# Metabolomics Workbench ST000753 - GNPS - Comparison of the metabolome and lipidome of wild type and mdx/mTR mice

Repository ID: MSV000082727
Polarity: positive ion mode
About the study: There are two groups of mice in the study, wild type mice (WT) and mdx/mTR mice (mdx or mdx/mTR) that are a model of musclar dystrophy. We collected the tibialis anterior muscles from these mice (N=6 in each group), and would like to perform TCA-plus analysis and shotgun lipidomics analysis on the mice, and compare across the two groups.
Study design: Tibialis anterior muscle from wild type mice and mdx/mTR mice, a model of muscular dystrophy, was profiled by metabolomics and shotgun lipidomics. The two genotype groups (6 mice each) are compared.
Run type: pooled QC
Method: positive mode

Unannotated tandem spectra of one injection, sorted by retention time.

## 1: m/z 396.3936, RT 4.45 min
major (10-100%)	396.3923 / 59.0625 / 379.3589
minor (0-10%)	295.1909 / 338.3416 / 361.3417 / 336.0728 / 118.1223 / 379.2223 / 379.3109 / 118.0874 / 378.3561 / 378.1313 / 284.1671 / 88.1147

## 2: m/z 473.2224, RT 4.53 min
major (10-100%)	417.1582 / 473.2206 / 361.0953 / 147.0198
minor (0-10%)	165.0294 / 305.0328 / 229.0013 / 147.1166 / 210.9910

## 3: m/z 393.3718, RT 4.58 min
major (10-100%)	149.0215 / 150.0255 / 151.0273 / 393.3693 / 109.0994 / 281.1694 / 167.0344 / 168.0375 / 169.0389
minor (0-10%)	71.0873 / 280.1606 / 263.1611 / 67.0527 / 57.0747 / 262.1539 / 279.1551 / 376.3366

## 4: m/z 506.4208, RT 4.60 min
major (10-100%)	506.4198 / 88.1126 / 489.2180 / 433.1558 / 377.0929 / 321.0373 / 489.3195 / 377.1131 / 488.3351
minor (0-10%)	474.3698 / 335.1698 / 227.1998 / 147.0133 / 489.2666 / 489.3416 / 489.4165 / 433.1237 / 240.2356 / 165.0283 / 471.2057 / 433.2574 / 149.0229 / 321.0210 / 307.2036

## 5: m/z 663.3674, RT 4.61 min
major (10-100%)	663.3642
minor (0-10%)	622.3307 / 605.3084 / 621.2921 / 621.3267 / 551.3308 / 622.2964 / 605.3331 / 453.1241 / 59.0634 / 542.9091 / 565.2483 / 631.5449 / 607.4193 / 525.9078 / 510.1841 / 509.1962 / 607.3862 / 454.1114 / 495.2452 / 223.0548

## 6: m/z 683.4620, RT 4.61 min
major (10-100%)	623.3149 / 683.4606 / 622.3138 / 567.2546 / 511.1909
minor (0-10%)	510.1903 / 566.2466 / 621.3217 / 59.0628 / 565.2428

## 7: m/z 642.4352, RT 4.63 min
major (10-100%)	625.3239 / 625.4116 / 642.4383 / 505.3500 / 385.2959
minor (0-10%)	569.2631 / 512.1919 / 487.3423 / 513.1943 / 568.2455 / 624.3304 / 239.2361 / 119.0859 / 511.1892

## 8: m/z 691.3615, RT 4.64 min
major (10-100%)	691.3596 / 413.2635 / 71.0622
minor (0-10%)	301.1378 / 301.1537 / 643.2919

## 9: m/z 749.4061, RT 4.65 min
major (10-100%)	749.4042 / 129.1020 / 643.2911 / 87.0559
minor (0-10%)	696.2274 / 708.2275 / 643.3373 / 184.0699 / 129.0550 / 621.3079 / 708.2672 / 621.3361 / 608.4810

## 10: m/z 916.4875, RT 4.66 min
major (10-100%)	621.3093 / 638.3347 / 916.4915
minor (0-10%)	565.2451 / 509.1844 / 647.5038

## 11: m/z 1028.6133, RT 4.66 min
major (10-100%)	621.3087 / 638.3347 / 1028.6058
minor (0-10%)	565.2416 / 509.1854 / 391.2873

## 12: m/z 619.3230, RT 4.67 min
major (10-100%)	509.1759 / 335.1646

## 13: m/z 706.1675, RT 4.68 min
major (10-100%)	373.1070 / 448.1072 / 357.0728 / 375.1028 / 671.1666 / 449.1086 / 447.1160 / 343.0111 / 86.0722 / 371.1142 / 372.1049 / 433.0840 / 431.0830 / 355.0647 / 269.0035 / 359.0725 / 621.2971 / 430.1003 / 706.1748 / 449.1345 / 374.0995 / 283.0478 / 357.0559 / 223.0650 / 447.1374 / 341.0225 / 281.0453 / 86.0991 / 358.0583 / 646.3165 / 373.0874 / 342.0200 / 671.2336 / 359.0976 / 358.0847 / 225.0528

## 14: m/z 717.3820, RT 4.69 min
major (10-100%)	717.3751 / 97.0764
minor (0-10%)	184.0733 / 699.5643 / 643.2899 / 643.3006 / 659.2769 / 659.3204 / 659.2950

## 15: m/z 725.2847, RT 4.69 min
major (10-100%)	643.2896 / 725.2928
minor (0-10%)	624.3205 / 684.2278 / 622.3071 / 623.3239 / 102.1290 / 684.2552

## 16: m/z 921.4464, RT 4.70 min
major (10-100%)	643.2914 / 921.4439 / 301.1398

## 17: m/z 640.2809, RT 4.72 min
major (10-100%)	623.3153 / 567.2546 / 511.1914 / 510.1891
minor (0-10%)	622.3127 / 566.2512 / 455.1291 / 454.1270 / 336.1812 / 337.1837 / 280.1185 / 509.1854 / 223.0519 / 279.1152 / 335.1774 / 272.2095 / 224.0553

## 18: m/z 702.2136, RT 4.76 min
major (10-100%)	702.2120 / 371.0997 / 355.0681 / 429.0876 / 445.1176 / 341.0169 / 644.2936 / 667.1740 / 281.0511 / 223.0632
minor (0-10%)	643.2917 / 297.0817 / 266.9992 / 519.1401 / 207.0311 / 315.0929 / 685.1891 / 503.1101 / 463.1287 / 415.0337 / 147.0657 / 651.1380 / 149.0442

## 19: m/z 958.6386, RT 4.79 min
major (10-100%)	958.6361 / 621.3086 / 338.3410
minor (0-10%)	565.2426 / 509.1877 / 898.4807 / 955.5416 / 643.2907

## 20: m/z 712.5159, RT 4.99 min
major (10-100%)	712.5080 / 523.4739
minor (0-10%)	523.4876 / 695.4971 / 88.1128 / 385.3030 / 195.1017 / 414.2797 / 59.0629

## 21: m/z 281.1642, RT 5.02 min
major (10-100%)	151.0276 / 150.0257 / 149.0232 / 281.1610 / 207.0910
minor (0-10%)	206.0860 / 205.0821 / 121.0271 / 123.0330

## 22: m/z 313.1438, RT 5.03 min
major (10-100%)	149.0233 / 313.1472 / 91.0545 / 205.0882 / 296.1893
minor (0-10%)	239.0731 / 212.1254 / 181.0792 / 181.1058 / 152.1023 / 296.1553

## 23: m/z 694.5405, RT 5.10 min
major (10-100%)	579.5303 / 694.5379
minor (0-10%)	407.2534

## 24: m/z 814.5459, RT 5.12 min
major (10-100%)	814.5452 / 339.2879 / 361.2721 / 797.5313
minor (0-10%)	184.0715 / 779.5177 / 625.5151 / 779.5422 / 796.5625 / 387.2831 / 796.5027 / 363.2931 / 623.4875 / 761.5037 / 727.5256 / 313.2664 / 269.2226

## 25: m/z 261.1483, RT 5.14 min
major (10-100%)	98.9740 / 159.0287 / 261.1444 / 160.0137 / 139.9983 / 99.9756 / 160.0345
minor (0-10%)	141.0398

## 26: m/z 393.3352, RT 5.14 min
major (10-100%)	149.0228 / 150.0263 / 151.0275 / 168.0349 / 280.1616 / 167.0300
minor (0-10%)	281.1689 / 114.1335 / 113.1350 / 169.0423 / 261.1505 / 72.0887 / 71.0841 / 57.0752 / 114.0888 / 348.3245 / 297.9152

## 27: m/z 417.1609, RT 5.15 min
major (10-100%)	417.1596 / 357.1422 / 335.1328 / 400.2524
minor (0-10%)	313.0059 / 361.1007 / 119.0861 / 129.0505 / 367.3242 / 147.1127 / 59.0640 / 57.0716

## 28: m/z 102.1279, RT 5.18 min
major (10-100%)	102.1289 / 60.0472 / 60.0832
minor (0-10%)	58.0676

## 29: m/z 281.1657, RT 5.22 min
major (10-100%)	151.0273 / 150.0259 / 149.0224 / 281.1638 / 207.0918
minor (0-10%)	205.0829 / 206.0883 / 123.0348

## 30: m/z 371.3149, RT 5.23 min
major (10-100%)	371.3179 / 129.0539 / 59.0608 / 147.0660 / 241.1807 / 259.1864 / 353.3444 / 111.0435 / 101.0565
minor (0-10%)	354.3397 / 59.0753 / 57.0720 / 266.9877

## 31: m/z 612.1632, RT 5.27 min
major (10-100%)	281.0508 / 612.1629 / 355.0689 / 297.0821 / 223.0638 / 595.1301 / 207.0303
minor (0-10%)	373.0748 / 371.0972 / 299.0616 / 267.0032 / 341.0138 / 266.9946

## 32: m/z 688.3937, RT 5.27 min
major (10-100%)	219.1738 / 632.3289 / 586.1950 / 163.1108 / 547.4689 / 503.3167 / 179.1056 / 392.2862 / 671.4113 / 393.3045 / 391.2867 / 280.1657 / 279.1542 / 632.3597
minor (0-10%)	470.2291 / 149.0188 / 149.0284 / 309.2430 / 464.1399 / 671.4789 / 585.2046 / 576.2753 / 205.0835 / 281.1596 / 184.0670 / 586.1666 / 393.2808 / 147.0814 / 585.1712 / 547.4373 / 205.0895 / 151.0264 / 150.0256 / 167.0361 / 653.5510

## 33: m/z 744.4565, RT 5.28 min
major (10-100%)	219.1728 / 688.4009 / 184.0719 / 684.5083 / 632.3423 / 603.5262 / 632.3181 / 550.4960
minor (0-10%)	163.1084 / 179.1071 / 632.3790 / 726.5261 / 495.4411 / 684.5513 / 203.1446

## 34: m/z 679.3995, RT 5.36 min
major (10-100%)	679.3903 / 184.0724
minor (0-10%)	59.0627 / 185.0755 / 621.3430

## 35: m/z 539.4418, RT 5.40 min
major (10-100%)	539.4480 / 59.0616 / 261.1145
minor (0-10%)	252.1235 / 481.2507 / 522.4191 / 503.4727 / 149.0174 / 105.0275 / 88.1127

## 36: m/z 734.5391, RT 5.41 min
major (10-100%)	734.5418 / 717.5056 / 197.0786 / 616.1689
minor (0-10%)	593.4590 / 699.4910 / 237.1099 / 184.0706 / 716.5560 / 685.4963 / 674.2509 / 549.4886 / 263.1186 / 609.2591 / 455.3177 / 675.4539 / 674.1743 / 399.2472 / 609.2898 / 175.1473 / 509.3821 / 211.0980 / 301.1820 / 191.1784 / 189.1697 / 699.3340 / 699.4471 / 373.2422 / 231.0977 / 573.3777 / 521.4122 / 271.2350 / 385.3145 / 123.1155 / 209.0904 / 399.2697

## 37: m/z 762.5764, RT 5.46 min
major (10-100%)	704.5215 / 184.0713 / 621.4830

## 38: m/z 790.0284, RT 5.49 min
major (10-100%)	778.5289 / 779.5425 / 790.0269 / 184.0734 / 741.4501 / 601.5176 / 742.4523
minor (0-10%)	617.4575 / 648.5007 / 618.4567 / 550.3286 / 551.3314 / 773.5367 / 647.4857 / 646.5057 / 649.5026 / 185.0757

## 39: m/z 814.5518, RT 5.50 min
major (10-100%)	625.5200 / 814.5499 / 797.5366 / 756.5396
minor (0-10%)	800.5258 / 184.0726 / 801.5240 / 802.5327

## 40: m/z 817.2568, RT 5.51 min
major (10-100%)	817.2592 / 184.0727 / 758.4215 / 185.0755
minor (0-10%)	219.1718 / 59.0634 / 800.5334 / 179.1064 / 627.5285 / 757.4232 / 628.5331
